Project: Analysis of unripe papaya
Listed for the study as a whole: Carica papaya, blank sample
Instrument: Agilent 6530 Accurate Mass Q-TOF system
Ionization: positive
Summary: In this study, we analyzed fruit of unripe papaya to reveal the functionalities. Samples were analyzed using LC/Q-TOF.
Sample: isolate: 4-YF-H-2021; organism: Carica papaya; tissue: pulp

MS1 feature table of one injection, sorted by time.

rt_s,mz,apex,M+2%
2376,312.358,1.3e3,-
2377,446.407,2.2e3,-
2377,447.344,1.2e3,-
2378,449.350,3.3e3,-
2379,158.081,1.3e3,-
2379,472.429,2.1e3,-
2379,844.680,2.1e3,-
2379,589.456,1.6e3,-
2379,244.188,1.5e3,-
2380,465.332,2.8e3,-
2380,488.391,2.8e3,-
2380,712.599,1.7e3,-
2380,684.568,2.4e3,35
2380,155.150,1.3e3,-
2380,193.141,1.3e3,-
2380,447.349,1.2e3,-
2380,698.587,2.0e3,-
2381,139.110,1.8e3,-
2381,516.420,1.4e3,-
2381,845.680,1.3e3,-
2381,471.409,1.2e3,-
2382,315.250,2.3e3,-
2382,228.194,3.2e3,-
2382,628.372,2.5e3,-
2382,726.615,2.0e3,-
2383,398.229,2.7e3,-
2384,472.432,1.4e3,-
2384,741.631,1.4e3,-
2386,740.632,2.1e3,-
2386,670.467,2.4e3,-
2387,712.587,1.3e3,-
2387,244.189,1.6e3,-
2387,704.515,1.5e3,-
2387,663.465,1.4e3,-
2388,670.547,1.3e3,-
2388,654.483,1.2e3,-
2388,671.467,1.3e3,-
2389,340.390,2.4e3,-
2390,758.219,1.2e3,-
2390,452.318,1.2e3,-
2392,226.178,1.8e3,-
2392,449.340,1.8e3,-
2392,761.570,1.4e3,-
2392,704.511,1.4e3,-
2392,572.459,1.3e3,-
2393,312.360,1.3e3,-
2394,712.592,1.2e3,-
2394,685.573,1.2e3,-
2394,405.297,1.3e3,-
2394,628.368,1.9e3,-
2395,608.290,3.4e3,-
2395,420.316,2.4e3,-
2395,130.050,1.6e3,-
2396,600.449,1.5e3,-
2396,193.142,1.3e3,-
2396,244.190,1.2e3,-
2397,393.292,1.2e3,-
2397,155.150,1.3e3,-
2398,230.245,1.6e3,-
2399,312.358,1.7e3,-
2400,372.316,3.2e3,-
2400,759.215,1.2e3,-
2401,613.178,3.4e3,-
2401,402.354,1.4e3,-
2401,388.342,1.4e3,-
2401,572.467,1.2e3,-
2402,226.179,1.3e3,-
2403,130.050,1.4e3,-
2404,122.095,1.3e3,-
2404,740.637,1.4e3,-
2405,312.354,1.4e3,-
2407,230.245,1.3e3,-
2408,394.295,1.7e3,-
2408,394.292,2.2e3,-
2409,450.342,2.6e3,-
2409,261.146,3.6e3,-
2409,413.264,3.5e3,-
2409,71.085,3.2e3,-
2409,121.031,1.6e3,-
2410,59.060,3.0e3,-
2411,394.291,2.0e3,-
2411,398.227,1.7e3,-
2411,57.070,1.4e3,-
2412,312.358,1.4e3,-
2412,149.120,1.6e3,-
2412,226.179,1.2e3,-
2412,155.150,1.3e3,-
2413,423.327,1.9e3,-
2413,340.390,2.3e3,-
2413,436.339,2.3e3,-
2414,280.164,1.5e3,-
2414,130.157,1.8e3,-
2414,485.421,1.5e3,-
2416,155.150,1.4e3,-
2417,261.144,1.4e3,-
2418,485.425,2.4e3,-
2419,130.050,1.4e3,-
2419,685.197,1.2e3,-
2419,634.534,2.2e3,-
2420,758.214,1.4e3,-
2420,663.456,1.3e3,-
2420,450.340,1.7e3,-
2421,537.353,1.7e3,-
2423,530.437,3.0e3,-
2424,663.451,1.3e3,-
2427,450.343,1.3e3,-
2428,705.517,1.4e3,-
2428,634.529,1.5e3,-
2428,684.198,1.7e3,-
2428,226.178,1.4e3,-
2428,167.030,1.3e3,-
2429,448.349,2.0e3,-
2430,172.095,1.6e3,-
2431,452.318,1.3e3,-
2432,172.097,1.8e3,-
2432,244.188,1.5e3,-
2434,228.193,2.4e3,-
2435,545.455,2.6e3,-
2435,698.583,1.7e3,-
2436,428.374,1.8e3,-
2436,448.345,1.4e3,-
2438,628.369,2.1e3,-
2438,230.245,1.3e3,-
2439,705.206,1.4e3,-
2439,759.213,1.3e3,-
2441,703.208,3.7e3,-
2441,704.206,2.8e3,-
2441,155.148,1.2e3,-
2443,338.337,1.8e3,-
2443,664.460,1.3e3,-
2444,628.371,1.9e3,-
2444,340.389,1.7e3,-
2444,712.599,1.4e3,-
2444,740.631,1.8e3,-
2445,338.339,1.9e3,-
2446,398.229,2.2e3,-
2446,228.191,1.9e3,-
2446,428.376,1.6e3,-
2447,244.187,1.2e3,-
2448,130.049,1.5e3,-
2449,624.461,1.2e3,-
2450,422.322,1.3e3,-
2450,698.589,1.5e3,-
2451,698.584,1.8e3,-
2452,425.361,1.2e3,-
2452,684.195,1.6e3,-
2452,226.178,1.5e3,-
2453,758.215,1.3e3,-
2453,581.380,1.5e3,-
2453,639.458,1.2e3,-
2453,924.260,1.2e3,-
2454,485.424,1.5e3,-
2454,726.613,1.8e3,-
2454,713.521,1.2e3,-
2455,537.529,1.9e3,-
2456,405.298,1.5e3,-
2456,672.509,1.7e3,-
2457,228.196,2.2e3,-
2457,694.490,1.7e3,-
2458,925.262,1.3e3,-
2459,705.516,1.7e3,-
2460,340.379,1.6e3,-
2460,452.319,1.2e3,-
2460,698.581,1.5e3,-
2461,279.157,2.2e3,-
2461,763.515,1.4e3,-
2462,405.298,1.6e3,-
2462,485.418,1.2e3,-
2464,449.331,2.1e3,-
2465,338.484,2.5e3,-
2465,226.178,1.4e3,-
2465,122.095,1.4e3,-
2465,704.514,3.2e3,-
2465,665.457,1.3e3,-
2466,228.194,2.9e3,-
2467,340.356,2.3e3,-
2467,420.314,2.2e3,-
2467,675.671,2.1e3,-
2468,405.295,1.6e3,-
2468,449.335,1.3e3,-
2468,279.157,1.9e3,-
2469,193.142,1.4e3,-
2469,444.391,1.5e3,-
2471,659.519,1.6e3,-
2471,763.513,1.7e3,-
2471,422.323,1.4e3,-
2471,726.612,1.3e3,-
2471,244.188,1.3e3,-
2473,672.530,1.4e3,-
2473,764.524,1.3e3,-
2473,798.535,1.3e3,-
2474,722.505,2.9e3,-
2474,444.391,1.3e3,-
2474,449.332,1.6e3,-
2475,124.085,1.4e3,-
2475,658.519,3.2e3,-
2476,665.456,1.5e3,-
2476,718.526,1.4e3,-
2477,782.562,1.8e3,-
2477,763.542,1.5e3,-
